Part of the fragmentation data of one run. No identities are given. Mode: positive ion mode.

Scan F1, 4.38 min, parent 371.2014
371.2028,"999"
237.1429,"285"
271.0580,"179"
314.0760,"170"
360.0779,"147"
289.1232,"112"
362.1544,"112"
112.9900,"106"
359.0779,"106"
237.0875,"96"
261.1895,"96"
213.0591,"86"
109.1022,"80"
300.0188,"80"

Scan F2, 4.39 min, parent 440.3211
440.3252,"999"
117.0893,"891"
175.1314,"709"
405.2767,"325"
115.0742,"310"
352.1117,"202"
423.2860,"202"
234.1012,"182"
438.1498,"182"
79.0539,"162"
87.0836,"162"
231.1560,"157"
424.3098,"157"
425.3089,"148"

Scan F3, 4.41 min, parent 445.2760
445.2771,"999"
177.0623,"44"
323.6553,"41"
424.6533,"41"
338.1391,"38"
397.0509,"37"
261.1002,"35"
201.1706,"34"
408.1442,"31"
173.1330,"30"
237.0360,"29"
257.0672,"29"
118.0880,"27"
214.0880,"27"

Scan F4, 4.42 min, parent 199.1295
81.0307,"999"
139.0735,"827"
111.0432,"425"
199.1306,"203"
99.0407,"164"
153.9590,"125"
83.0245,"121"
135.0775,"117"
185.0863,"109"
108.9608,"105"
133.9673,"101"
160.0514,"101"
183.1343,"82"
141.0872,"74"

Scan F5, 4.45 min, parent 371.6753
371.6756,"999"
349.6631,"131"
327.6534,"111"
340.6619,"109"
350.6650,"101"
326.6567,"93"
199.1328,"89"
362.6671,"84"
341.1576,"80"
285.1442,"62"
327.7153,"57"
353.6649,"48"
341.6624,"47"
283.1239,"42"

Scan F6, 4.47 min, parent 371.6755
371.6750,"999"
343.0795,"745"
163.0733,"108"
326.6596,"85"
315.0822,"76"
327.0473,"73"
335.6685,"53"
344.0640,"53"
181.0136,"49"
345.0979,"49"
349.6777,"49"
328.1496,"48"
314.9213,"44"
357.0945,"42"

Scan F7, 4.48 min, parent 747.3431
747.3406,"999"
661.2633,"244"
619.2570,"240"
373.1425,"162"
347.0934,"135"
365.1086,"112"
744.8318,"105"
499.2136,"99"
431.1791,"93"
493.1399,"84"
729.3285,"80"
583.3218,"76"
319.0984,"74"
662.2695,"74"

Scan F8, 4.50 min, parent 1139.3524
395.1096,"999"
767.2302,"241"
396.1133,"220"
768.2291,"101"
365.0647,"59"
397.1103,"27"
380.0840,"22"
769.2394,"21"

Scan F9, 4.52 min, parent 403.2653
403.2650,"999"
401.2487,"105"
242.0605,"38"
123.0535,"34"
143.0007,"32"
209.0356,"30"
177.0008,"26"
215.0224,"26"
223.0908,"26"
339.1165,"25"
341.1420,"24"
351.1224,"24"
288.9628,"23"
178.0532,"22"

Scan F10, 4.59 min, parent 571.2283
571.2283,"999"
159.1152,"240"
323.1735,"205"
569.2930,"129"
117.0687,"89"
324.1774,"57"
177.1281,"53"
305.1652,"39"
147.0534,"35"
160.1211,"24"
131.0854,"23"
527.2400,"21"
178.1309,"16"
267.1385,"12"

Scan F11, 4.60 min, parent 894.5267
443.1273,"999"
894.5219,"804"
345.0600,"509"
891.3910,"425"
127.0389,"355"
855.4980,"335"
444.1320,"260"
271.0793,"255"
145.0471,"250"
433.1367,"230"
892.2913,"230"
630.4613,"215"
813.4986,"215"
317.0741,"185"

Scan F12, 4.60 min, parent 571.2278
571.2284,"999"
569.2934,"350"
159.1161,"235"
323.1742,"185"
117.0714,"94"
324.1764,"93"
177.1263,"80"
147.0553,"60"
526.4940,"42"
305.1636,"42"
131.0921,"31"
127.0405,"31"
323.1207,"28"
159.0223,"28"

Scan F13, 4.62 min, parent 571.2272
571.2274,"999"
569.2916,"639"
159.1183,"289"
323.1755,"192"
324.1776,"115"
521.3406,"92"
97.0592,"80"
117.0698,"80"
160.1199,"80"
166.9830,"76"
243.1189,"76"
135.1138,"73"
191.0675,"73"
267.1421,"69"

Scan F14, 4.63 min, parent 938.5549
938.5551,"999"
673.4669,"476"
899.5113,"303"
93.0714,"259"
85.0279,"240"
674.4851,"240"
857.5273,"226"
655.4690,"211"
655.4314,"207"
839.5311,"202"
428.1580,"197"
347.0241,"187"
268.0987,"178"
900.5359,"173"

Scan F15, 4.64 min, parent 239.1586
178.1227,"999"
239.1617,"350"
148.0722,"178"
136.1138,"128"
178.0900,"128"
179.1309,"105"
135.1009,"80"
162.0750,"75"
93.0690,"72"
123.1180,"64"
117.0762,"53"
167.1095,"53"
141.9642,"39"

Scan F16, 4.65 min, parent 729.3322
729.3357,"999"
347.1043,"108"
568.2799,"89"
727.3112,"75"
346.1873,"66"
654.8072,"66"
727.4494,"66"
349.1641,"63"
554.7401,"63"
155.0727,"61"
149.0123,"56"
185.1281,"56"
271.1218,"56"
303.1076,"56"

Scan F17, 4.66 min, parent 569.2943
569.2908,"999"
105.0698,"51"
527.2631,"38"
472.2256,"36"
220.0670,"35"
374.1430,"35"
407.2357,"35"
472.3032,"32"
261.1486,"30"
299.1718,"30"
131.0446,"29"
251.1290,"29"
387.1941,"29"
426.0368,"29"

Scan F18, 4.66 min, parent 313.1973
313.1973,"999"
195.1072,"77"
207.1339,"71"
289.1670,"71"
167.0223,"68"
294.2332,"65"
283.1299,"62"
220.0809,"54"
243.0292,"54"
269.1532,"45"
311.1834,"45"
261.9620,"34"

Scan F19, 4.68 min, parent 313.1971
313.1984,"999"
119.0988,"42"
249.8973,"37"
183.1115,"32"
244.9986,"32"
136.9231,"29"
202.9930,"26"
271.1530,"26"
299.1202,"20"

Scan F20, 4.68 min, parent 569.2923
569.2905,"999"
545.2885,"159"
165.1284,"154"
177.0487,"154"
548.5275,"139"
159.1108,"129"
181.0547,"129"
191.1256,"129"
105.0210,"124"
103.0733,"119"
507.1754,"119"
331.0752,"114"
354.9178,"109"
405.1555,"109"

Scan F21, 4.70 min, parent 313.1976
313.1982,"999"
183.1014,"38"
282.0351,"30"
223.0497,"26"
177.1624,"24"
277.1108,"24"
294.2353,"22"
227.1386,"20"
288.9747,"20"
250.1276,"19"
255.9938,"19"
121.0681,"17"
218.0543,"17"
145.0531,"16"

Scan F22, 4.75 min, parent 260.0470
226.0418,"999"
224.0637,"899"
225.0452,"899"
223.0636,"765"
260.0446,"638"
227.0289,"443"
186.0266,"394"
195.0359,"254"
228.0372,"201"
209.0120,"199"
207.0350,"171"
223.0411,"166"
187.0286,"156"
190.9978,"150"

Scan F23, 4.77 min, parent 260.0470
225.0437,"999"
226.0429,"662"
224.0680,"654"
223.0632,"517"
260.0466,"487"
186.0265,"340"
227.0365,"323"
195.0333,"317"
196.0327,"234"
207.0344,"127"
158.0209,"115"
228.0249,"115"
253.0294,"84"
206.9718,"76"

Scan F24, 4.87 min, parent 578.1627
578.1655,"999"
371.0616,"460"
386.0728,"193"
380.0775,"140"
349.2419,"132"
377.0737,"130"
275.2036,"113"
259.2085,"105"
177.0621,"86"
379.0733,"86"
511.0693,"86"
575.3256,"81"
367.2449,"78"
467.1027,"78"

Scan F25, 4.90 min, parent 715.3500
715.3502,"999"
368.0736,"469"
367.0785,"205"
206.1241,"166"
352.2603,"151"
397.1263,"151"
395.1141,"143"
357.0980,"132"
351.1636,"124"
711.3116,"124"
674.8810,"120"
553.2890,"116"
353.0854,"112"
499.2714,"108"

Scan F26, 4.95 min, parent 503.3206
503.3175,"999"
501.3087,"142"
493.2367,"44"
339.1194,"42"
337.1431,"41"
370.1853,"37"
165.0815,"34"
313.1306,"34"
404.8409,"33"
446.9739,"32"
280.1669,"31"
484.3521,"31"
494.4766,"31"
135.0779,"30"

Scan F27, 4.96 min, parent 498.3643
117.0905,"999"
498.3603,"655"
481.3411,"357"
115.0729,"337"
409.0926,"246"
194.0744,"234"
233.1736,"234"
325.1320,"234"
177.1282,"227"
444.6953,"214"
175.1340,"201"
281.1376,"182"
363.2446,"182"
231.0507,"175"

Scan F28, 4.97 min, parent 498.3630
498.3600,"999"
117.0910,"625"
175.1301,"230"
233.1752,"225"
173.1118,"207"
495.2556,"207"
115.0713,"175"
133.0996,"162"
209.1545,"162"
481.3198,"158"
234.1749,"153"
349.2573,"153"
483.3580,"153"
451.7175,"149"

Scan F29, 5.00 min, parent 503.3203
503.3196,"999"
291.6788,"29"
119.0908,"25"
379.1715,"24"
496.2980,"23"
501.2984,"22"
203.1291,"21"
279.1391,"21"
454.1851,"21"
299.0025,"20"
369.2643,"20"
115.0748,"19"
501.3669,"19"
117.0902,"19"

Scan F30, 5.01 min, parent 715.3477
715.3506,"999"
553.2961,"125"
713.3360,"113"
358.1501,"67"
363.0895,"58"
437.1289,"58"
351.2547,"54"
604.2731,"50"
494.1575,"44"
395.1013,"40"
589.0634,"40"
712.3397,"39"
113.0943,"38"
285.0858,"37"

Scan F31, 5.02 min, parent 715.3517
715.3528,"999"
554.2988,"170"
143.0966,"130"
553.2908,"103"
520.6330,"95"
701.0674,"90"
173.0964,"80"
263.2113,"80"
565.0568,"80"
712.3323,"74"
713.4536,"74"
197.0171,"72"
231.0451,"72"
80.9477,"69"

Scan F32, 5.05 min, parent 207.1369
207.1346,"999"
194.0968,"164"
161.1393,"104"
145.1020,"101"
93.0761,"97"
81.0325,"94"
189.1459,"94"
79.0388,"90"
168.0786,"90"
193.0372,"90"
119.0940,"84"
107.0839,"70"
119.0804,"66"
109.1014,"63"

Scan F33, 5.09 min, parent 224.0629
149.0223,"999"
177.0529,"843"
209.0101,"287"
207.0326,"245"
150.0296,"98"
178.0596,"91"
158.0219,"89"
171.1174,"80"
189.0447,"68"
120.0898,"65"
193.0630,"65"
121.1039,"58"
191.0001,"55"
198.0649,"53"

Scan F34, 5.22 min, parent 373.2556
373.2537,"999"
345.0626,"222"
327.0545,"139"
360.0854,"87"
346.0660,"80"
312.0331,"69"
343.6917,"59"
358.1028,"56"
197.0117,"52"
325.1235,"50"
231.0824,"43"
311.0892,"36"
328.0378,"36"
332.0348,"36"

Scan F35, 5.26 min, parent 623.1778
623.1773,"999"
401.0668,"476"
416.0929,"371"
417.1019,"247"
329.0408,"181"
425.1093,"179"
593.1423,"150"
392.0691,"145"
410.0745,"139"
407.0892,"129"
371.0610,"121"
380.0593,"116"
447.0485,"113"
594.1187,"113"

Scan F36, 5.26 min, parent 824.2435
425.1195,"999"
395.0724,"202"
426.1225,"131"
410.0959,"80"
396.0756,"34"
401.0710,"26"
411.1000,"24"
623.1768,"21"

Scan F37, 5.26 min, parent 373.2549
373.2554,"999"
345.0629,"84"
371.2395,"61"
346.0603,"47"
342.0701,"45"
343.0806,"42"
327.0475,"37"
360.0838,"33"
330.0426,"32"
361.0883,"27"
302.0365,"23"
328.0683,"20"
286.0783,"20"
197.0034,"19"

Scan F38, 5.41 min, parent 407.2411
407.2394,"999"
405.2244,"88"
307.1550,"77"
333.2226,"63"
217.0444,"52"
296.1546,"47"
309.1440,"39"
258.0653,"36"
145.0651,"35"
291.1121,"35"
193.1156,"33"
324.1470,"33"
169.0788,"31"
246.8960,"31"

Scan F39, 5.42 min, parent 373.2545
373.2524,"999"
371.2357,"251"
319.0234,"154"
255.0953,"111"
244.0650,"104"
175.0981,"100"
211.0807,"100"
264.3179,"100"
158.0260,"97"
211.1187,"97"
360.0808,"97"
148.1204,"93"
79.0535,"79"
271.1238,"79"

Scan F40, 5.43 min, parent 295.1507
295.1494,"999"
101.0586,"228"
107.0890,"173"
207.1136,"158"
238.1129,"147"
249.1445,"121"
194.1286,"114"
209.1025,"110"
177.0127,"107"
276.1473,"107"
293.2092,"99"
275.2014,"95"
171.1006,"81"
186.8697,"81"

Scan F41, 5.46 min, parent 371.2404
371.2379,"999"
228.1438,"97"
357.0989,"80"
300.9467,"77"
343.0767,"74"
185.0156,"70"
297.0209,"64"
369.1456,"64"
369.2177,"64"
117.0653,"60"
250.1035,"57"
181.0791,"54"
291.1907,"50"

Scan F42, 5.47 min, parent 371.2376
371.2376,"999"
340.9771,"102"
209.0535,"97"
278.9323,"94"
224.9930,"82"
332.0817,"82"
123.1100,"79"
285.1038,"76"
139.1126,"74"
199.0608,"71"
263.2020,"64"
184.8654,"61"
269.1044,"61"
349.1377,"61"

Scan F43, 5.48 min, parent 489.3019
489.3024,"999"
409.1821,"184"
487.3201,"154"
304.1199,"111"
133.0786,"104"
341.4150,"101"
385.1367,"101"
297.0926,"97"
171.0508,"84"
207.0669,"84"
341.9235,"84"
441.1725,"84"
147.0311,"77"
215.0037,"77"

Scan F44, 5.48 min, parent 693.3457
693.3428,"999"
542.0934,"108"
335.0634,"99"
117.0923,"93"
630.9516,"93"
133.1121,"84"
217.1457,"84"
321.1958,"84"
677.9853,"84"
478.2872,"78"
135.1124,"75"
291.2231,"75"
111.1182,"72"
161.0220,"69"

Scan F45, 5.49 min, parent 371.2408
371.2416,"999"
356.2961,"117"
288.0445,"111"
275.1176,"96"
335.1093,"89"
333.0630,"83"
315.0887,"77"
251.0874,"74"
318.1749,"74"
354.3734,"74"
147.9598,"71"
149.0145,"68"
347.1003,"68"
124.1359,"62"

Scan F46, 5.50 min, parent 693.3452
693.3409,"999"
465.0901,"92"
469.1995,"92"
465.2131,"88"
531.3109,"76"
691.5004,"73"
121.1004,"64"
370.2779,"64"
261.0438,"62"
530.5398,"62"
291.2086,"59"
507.1544,"59"
648.2301,"59"
218.0847,"57"

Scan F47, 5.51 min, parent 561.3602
561.3577,"999"
559.3572,"97"
558.4274,"39"
517.1860,"38"
433.5234,"36"
525.3098,"32"
433.7697,"30"
480.1470,"30"
195.0783,"28"
506.0650,"26"
379.9398,"25"
160.0891,"24"
366.6646,"24"
369.2163,"24"

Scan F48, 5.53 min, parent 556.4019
556.4070,"999"
117.0892,"355"
175.1393,"246"
211.0295,"180"
87.0441,"170"
183.0724,"170"
522.3739,"166"
285.1822,"142"
307.2041,"142"
386.4734,"142"
415.0706,"142"
285.1057,"137"
398.0649,"133"
517.2015,"133"

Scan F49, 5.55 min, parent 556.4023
117.0882,"999"
115.0685,"597"
355.0156,"480"
357.1223,"415"
521.3596,"402"
215.0917,"389"
256.9742,"376"
519.1840,"376"
135.0442,"363"
141.0895,"363"
517.1995,"363"
550.2364,"363"
351.2706,"350"
175.1330,"337"

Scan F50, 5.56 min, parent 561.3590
561.3608,"999"
517.1906,"115"
518.1857,"70"
558.4142,"48"
559.3556,"42"
521.1617,"33"
132.0870,"28"
546.3693,"28"
276.0559,"27"
281.1704,"25"
283.1590,"25"
482.1810,"25"
235.2146,"24"
271.1522,"24"

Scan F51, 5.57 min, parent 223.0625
210.0064,"999"
209.0242,"885"
207.1395,"828"
208.9991,"799"
199.9925,"714"
134.9374,"657"
149.1314,"628"
180.9662,"600"
207.1191,"571"
125.1630,"542"
182.9453,"542"
123.1144,"514"
163.1372,"514"
164.0529,"457"

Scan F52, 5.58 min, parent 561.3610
561.3607,"999"
517.1964,"144"
518.1992,"109"
559.3741,"89"
546.0571,"73"
556.3918,"71"
277.1475,"65"
257.0152,"63"
336.0629,"59"
404.7026,"55"
80.0585,"53"
207.0714,"53"
339.1812,"53"
545.0381,"53"

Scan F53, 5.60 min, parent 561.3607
561.3593,"999"
359.1126,"355"
517.1876,"301"
401.2055,"206"
360.1181,"149"
313.0894,"136"
381.0967,"136"
403.0541,"136"
338.0547,"128"
241.0951,"111"
285.1239,"111"
518.1182,"111"
519.9454,"111"
373.6803,"103"

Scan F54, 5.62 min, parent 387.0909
374.0993,"999"
315.0447,"650"
356.0779,"619"
359.0762,"539"
298.0903,"491"
179.0014,"476"
322.1371,"476"
271.0517,"444"
133.0625,"428"
169.0173,"428"
241.0428,"396"
245.9431,"365"
269.1611,"365"
383.6632,"365"

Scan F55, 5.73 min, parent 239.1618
239.1623,"999"
212.9505,"139"
163.0732,"135"
181.1229,"135"
165.1269,"130"
134.0865,"115"
131.0437,"110"
95.0492,"106"
193.1168,"86"
225.0382,"86"
184.0952,"77"
135.0616,"67"
179.1287,"67"
193.1482,"58"

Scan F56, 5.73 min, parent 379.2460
379.2484,"999"
341.1273,"143"
333.0672,"107"
321.1971,"103"
361.0850,"96"
267.1428,"82"
279.0323,"82"
358.1494,"82"
312.9319,"78"
361.9908,"78"
192.9920,"75"
251.1592,"75"
262.9957,"75"
336.1841,"75"

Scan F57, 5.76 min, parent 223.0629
209.0107,"999"
223.0600,"586"
169.0778,"288"
207.0118,"279"
177.0484,"221"
95.0861,"192"
166.0426,"192"
195.0214,"192"
214.0685,"192"
201.0532,"173"

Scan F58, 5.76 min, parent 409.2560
409.2589,"999"
312.2198,"169"
380.1173,"143"
306.0108,"128"
264.9785,"116"
381.0963,"109"
348.6841,"101"
239.1346,"98"
347.8884,"86"
200.0072,"83"
221.0627,"83"
237.1146,"83"
261.1340,"79"
266.9169,"75"

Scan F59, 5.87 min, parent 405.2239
405.2198,"999"
403.1404,"328"
271.0841,"143"
81.0706,"138"
373.0976,"133"
388.1002,"133"
403.1722,"133"
213.0249,"124"
225.0891,"124"
348.9385,"114"
349.1782,"114"
285.0960,"109"
367.1704,"109"
273.1119,"105"

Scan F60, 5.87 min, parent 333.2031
333.2010,"999"
149.0576,"111"
331.1539,"82"
134.9931,"73"
201.1375,"68"
149.0809,"56"
331.0882,"56"
150.0614,"51"
186.0471,"48"
219.1124,"41"
331.2051,"41"

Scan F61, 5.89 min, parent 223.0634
223.0635,"999"
149.0295,"863"
170.0955,"696"
127.0061,"379"
209.0149,"379"
155.9789,"318"
217.0696,"288"
190.9899,"227"
211.9915,"212"

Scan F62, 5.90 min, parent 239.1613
239.1633,"999"
195.1008,"228"
149.0556,"140"
167.0956,"114"
121.0607,"79"
149.0143,"73"
79.0538,"70"
177.1116,"67"
178.1251,"67"
99.0851,"63"
167.0705,"63"
195.0141,"60"
105.0814,"35"

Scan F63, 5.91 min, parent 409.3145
117.0894,"999"
101.0917,"194"
175.1328,"180"
382.0801,"167"
407.2515,"163"
167.0706,"132"
392.1934,"132"
159.1374,"123"
197.0172,"123"
276.1186,"123"
309.2065,"106"
393.1304,"106"
195.0558,"101"
327.0087,"101"

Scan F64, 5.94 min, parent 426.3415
409.3127,"999"
117.0914,"511"
175.1328,"465"
330.0724,"421"
329.0661,"383"
233.1754,"312"
410.3154,"189"
235.1847,"174"
234.1770,"146"
159.1409,"140"
411.3138,"123"
101.0939,"105"
407.3137,"95"
103.1017,"89"

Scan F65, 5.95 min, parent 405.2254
405.2247,"999"
375.0670,"98"
374.0951,"64"
329.0663,"62"
332.0511,"62"
341.0946,"62"
357.1004,"58"
348.9355,"56"
403.1233,"54"
89.0601,"50"
173.0548,"50"
330.0894,"50"
357.0668,"48"
390.0845,"48"

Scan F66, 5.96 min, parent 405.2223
405.2230,"999"
347.0836,"115"
375.0706,"98"
332.0503,"66"
389.0830,"63"
357.0647,"62"
209.0201,"53"
373.0857,"53"
359.0482,"52"
299.1809,"45"
321.6882,"42"
230.0561,"41"
377.0702,"41"
332.9850,"39"

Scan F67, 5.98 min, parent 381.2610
381.2603,"999"
379.2478,"127"
323.1503,"79"
275.1427,"72"
340.1584,"72"
117.0861,"59"
272.0770,"57"
169.0166,"53"
291.1947,"53"
271.0792,"50"
155.1067,"48"
316.2444,"39"
351.1879,"37"
175.1327,"35"

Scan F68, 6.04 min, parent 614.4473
117.0906,"999"
614.4515,"999"
543.0552,"295"
306.1331,"257"
500.7326,"250"
445.1119,"235"
612.4150,"227"
233.1798,"220"
573.1462,"212"
224.8742,"204"
470.2653,"204"
495.3141,"204"
291.2198,"197"
599.4392,"189"

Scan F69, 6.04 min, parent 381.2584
381.2590,"999"
379.2386,"140"
133.0844,"136"
343.1908,"136"
311.1900,"107"
229.0737,"103"
326.9891,"95"
151.0675,"90"
173.1501,"90"
187.0107,"82"
339.0200,"82"
365.2267,"78"
117.0885,"74"
345.2151,"74"

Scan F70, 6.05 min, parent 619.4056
619.4039,"999"
133.0859,"57"
340.2682,"43"
373.0497,"40"
431.1611,"39"
233.1815,"37"
437.2418,"37"
461.0569,"37"
617.4003,"37"
542.1442,"34"
445.2669,"33"
327.9851,"31"
484.2513,"31"
483.1125,"30"

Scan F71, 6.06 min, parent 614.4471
614.4428,"999"
175.1335,"285"
349.2337,"230"
443.0410,"205"
118.0974,"199"
285.1203,"199"
349.2782,"174"
153.0614,"168"
157.1170,"161"
233.1763,"161"
263.1243,"161"
331.2398,"161"
226.0667,"155"
610.1127,"155"

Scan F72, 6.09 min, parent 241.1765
81.0312,"999"
153.0866,"916"
139.0733,"416"
142.0605,"416"
183.1345,"210"
161.0349,"130"
241.1784,"116"
212.1373,"109"
235.0472,"87"
154.0938,"76"
237.0568,"65"

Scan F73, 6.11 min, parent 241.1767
81.0315,"999"
139.0783,"369"
183.1339,"281"
153.0885,"274"
142.0596,"208"
110.0708,"141"
241.1778,"134"
185.1240,"127"
164.0758,"95"
143.0600,"88"
225.0474,"88"
82.0337,"84"
155.0337,"84"
141.9629,"77"

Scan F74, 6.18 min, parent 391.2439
391.2439,"999"
389.1225,"368"
331.0807,"79"
373.0957,"55"
341.0615,"49"
389.2896,"40"
331.1588,"39"
360.0842,"39"
217.0241,"34"
359.0805,"33"
229.0281,"32"
209.0060,"31"
372.2225,"31"
353.1049,"30"

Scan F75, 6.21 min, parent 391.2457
391.2473,"999"
389.1258,"410"
359.0744,"197"
356.0923,"122"
360.0840,"102"
331.0891,"85"
273.0414,"75"
214.9473,"67"
281.0432,"67"
369.0237,"65"
382.2182,"60"
257.0824,"55"
105.0700,"52"
215.0148,"52"

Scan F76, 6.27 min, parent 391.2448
391.2437,"999"
389.1229,"240"
374.0958,"70"
313.0766,"56"
389.2906,"55"
203.0099,"47"
207.0536,"34"
359.0642,"34"
356.0638,"33"
358.0891,"33"
386.2742,"33"
169.0179,"32"
329.0302,"32"
329.0571,"32"

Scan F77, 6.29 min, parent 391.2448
391.2426,"999"
389.1213,"245"
359.0713,"131"
314.0794,"70"
223.1817,"63"
377.3662,"63"
250.9758,"55"
356.0821,"55"
269.2074,"50"
139.0406,"48"
229.1980,"48"
292.9948,"45"
313.0635,"43"
143.0964,"41"

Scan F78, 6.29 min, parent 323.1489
147.0545,"999"
148.0552,"147"
126.0237,"64"
161.0528,"62"
315.0457,"62"
159.0334,"56"
265.0809,"50"
305.2068,"50"
101.0967,"43"
113.0649,"43"
130.9857,"41"
120.0432,"39"
261.0117,"37"
190.9473,"35"

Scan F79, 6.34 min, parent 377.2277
377.2321,"999"
259.9919,"135"
221.0175,"127"
317.0695,"120"
139.1058,"112"
305.1019,"112"
296.9788,"105"
85.1008,"97"
125.1330,"97"
202.1028,"94"
312.0992,"94"
159.0881,"90"
342.0580,"86"
81.0682,"67"

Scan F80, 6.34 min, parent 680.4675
680.4625,"999"
361.1022,"106"
119.0999,"81"
188.9471,"78"
200.0569,"73"
660.4753,"73"
278.9700,"70"
286.9589,"68"
349.4141,"68"
608.7020,"65"
638.3971,"62"
678.2379,"62"
374.8684,"60"
443.6506,"60"

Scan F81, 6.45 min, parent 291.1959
174.0132,"999"
149.0945,"922"
148.0872,"794"
247.0259,"768"
128.0603,"743"
246.9723,"692"
273.1009,"692"
137.1327,"666"
206.0049,"640"
256.0202,"640"
131.0052,"615"
125.1022,"589"
214.1285,"589"
216.0130,"563"

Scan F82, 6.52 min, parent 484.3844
484.3880,"999"
467.3527,"917"
117.0928,"449"
175.1305,"435"
468.3585,"348"
452.4809,"202"
481.2602,"202"
482.2313,"197"
233.1965,"165"
469.3438,"160"
235.1348,"156"
300.9198,"147"
370.9838,"147"
117.0647,"128"

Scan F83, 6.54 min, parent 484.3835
484.3814,"999"
175.1306,"695"
467.3570,"685"
117.0872,"526"
233.1699,"424"
253.0977,"169"
447.2281,"160"
334.1703,"141"
481.2553,"138"
115.0742,"126"
481.3169,"114"
482.3689,"105"
127.0375,"98"
238.0334,"98"

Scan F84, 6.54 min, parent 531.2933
531.2889,"999"
277.2083,"168"
251.1152,"136"
303.1687,"128"
247.1289,"119"
87.0777,"116"
472.1632,"102"
175.1358,"99"
423.1728,"93"
232.9715,"90"
162.9250,"87"
289.2387,"87"
177.1286,"81"
247.0870,"81"

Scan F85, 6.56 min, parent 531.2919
531.2889,"999"
247.1277,"122"
251.1210,"110"
489.0194,"82"
358.6583,"74"
453.0100,"74"
95.0479,"71"
284.2444,"71"
509.1453,"71"
211.1305,"69"
436.0432,"66"
404.2219,"64"
433.2566,"64"
452.7308,"64"

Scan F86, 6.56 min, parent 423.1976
423.1959,"999"
129.0851,"155"
245.0853,"142"
164.1105,"109"
358.1764,"96"
326.1464,"86"
90.9788,"83"
117.0859,"83"
253.0162,"83"
367.1802,"83"
348.9248,"79"
421.2296,"79"
353.9245,"76"
231.0042,"73"

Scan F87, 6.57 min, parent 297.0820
283.0302,"999"
266.9985,"570"
281.0490,"469"
225.0418,"465"
227.0225,"164"
228.9995,"159"
284.0277,"149"
265.0200,"127"
223.0242,"122"
248.9937,"111"
249.9945,"107"
297.0832,"89"
226.0411,"85"
282.0506,"85"

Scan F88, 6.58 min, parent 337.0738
337.0735,"999"
226.0347,"43"
299.0638,"39"
117.0784,"32"
303.0608,"32"
225.0746,"30"
335.2144,"30"
193.9909,"29"
186.0328,"23"
227.9706,"22"
302.9357,"21"
268.9876,"18"
228.0621,"17"
191.0044,"16"

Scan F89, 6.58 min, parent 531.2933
531.2976,"999"
292.0014,"166"
515.3855,"146"
493.2833,"136"
515.3596,"122"
443.0791,"119"
389.0601,"116"
499.2729,"112"
504.8362,"109"
506.7536,"95"
383.0286,"92"
291.1757,"88"
517.2881,"88"
303.1589,"82"

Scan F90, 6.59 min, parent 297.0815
266.9977,"999"
283.0301,"800"
281.0501,"510"
225.0430,"367"
282.0486,"299"
227.0192,"217"
265.0175,"216"
284.0289,"153"
285.0240,"145"
248.9879,"125"
297.0796,"123"
268.0012,"114"
207.0334,"86"
196.9777,"75"

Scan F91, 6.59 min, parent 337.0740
337.0728,"999"
299.0577,"59"
196.0324,"49"
228.0414,"49"
226.0591,"30"
195.0391,"27"
123.1154,"25"
187.0226,"23"
207.0343,"23"
317.0233,"22"
229.0226,"21"
315.0840,"20"
112.9935,"20"
223.0641,"20"

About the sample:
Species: Citrus sinensis
Mass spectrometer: maXis 4G
Run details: extract: ethanol (100%); material: leaf
Data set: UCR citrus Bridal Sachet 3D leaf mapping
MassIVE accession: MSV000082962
